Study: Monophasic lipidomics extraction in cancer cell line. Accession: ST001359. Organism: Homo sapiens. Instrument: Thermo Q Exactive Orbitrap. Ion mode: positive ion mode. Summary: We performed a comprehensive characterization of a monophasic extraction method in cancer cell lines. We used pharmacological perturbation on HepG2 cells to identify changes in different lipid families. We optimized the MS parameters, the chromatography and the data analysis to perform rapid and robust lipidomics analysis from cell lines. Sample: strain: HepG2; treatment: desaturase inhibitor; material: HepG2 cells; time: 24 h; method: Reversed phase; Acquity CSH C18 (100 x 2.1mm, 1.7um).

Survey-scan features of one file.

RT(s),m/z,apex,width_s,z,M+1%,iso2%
400,462.1461,2.0e5,5,1,49,-
400,834.6201,1.9e5,4,1,56,-
401,766.5366,1.7e6,4,1,48,13
401,791.5633,2.8e5,5,-,-,-
403,836.5212,5.4e5,5,1,51,-
403,706.5555,2.8e5,3,-,-,-
403,1106.5035,2.7e5,5,1,52,-
403,942.5806,3.3e6,5,1,52,21
403,986.5443,8.3e5,5,1,55,18
403,884.6049,7.6e5,5,1,55,18
403,964.5628,6.1e5,4,1,57,18
403,365.3199,3.4e5,4,1,28,-
403,381.3148,2.0e5,4,-,-,-
404,862.6238,1.6e6,5,1,53,14
404,482.4563,6.2e5,5,1,32,-
404,719.5680,3.2e5,5,1,45,-
404,844.6131,2.3e5,5,1,56,-
404,464.4458,5.6e5,5,1,32,-
404,569.5616,2.6e5,4,1,34,-
405,383.3303,1.6e6,5,1,30,-
405,705.0168,2.5e5,8,-,-,-
406,931.5294,3.6e6,5,1,55,18
406,649.5188,1.9e6,5,1,47,13
406,881.5144,1.6e6,5,1,46,-
406,599.5030,1.0e6,5,1,42,-
406,846.4626,9.6e5,13,-,-,-
406,953.5111,8.1e5,5,1,56,20
406,903.4964,3.9e5,5,-,-,-
406,1058.3818,2.3e5,11,1,45,-
406,780.5173,2.0e5,5,1,41,-
406,876.5583,3.2e6,5,1,49,-
406,824.4799,1.9e6,5,1,44,10
406,909.5479,1.2e6,5,1,56,-
406,859.5318,6.3e5,6,-,-,-
406,947.5020,4.5e5,5,1,46,23
406,944.4369,4.3e5,10,1,44,-
406,1073.4696,4.3e5,5,1,57,24
406,1036.3983,3.5e5,6,1,45,-
406,1051.4886,2.2e5,5,-,-,-
406,938.4229,2.1e5,4,1,38,-
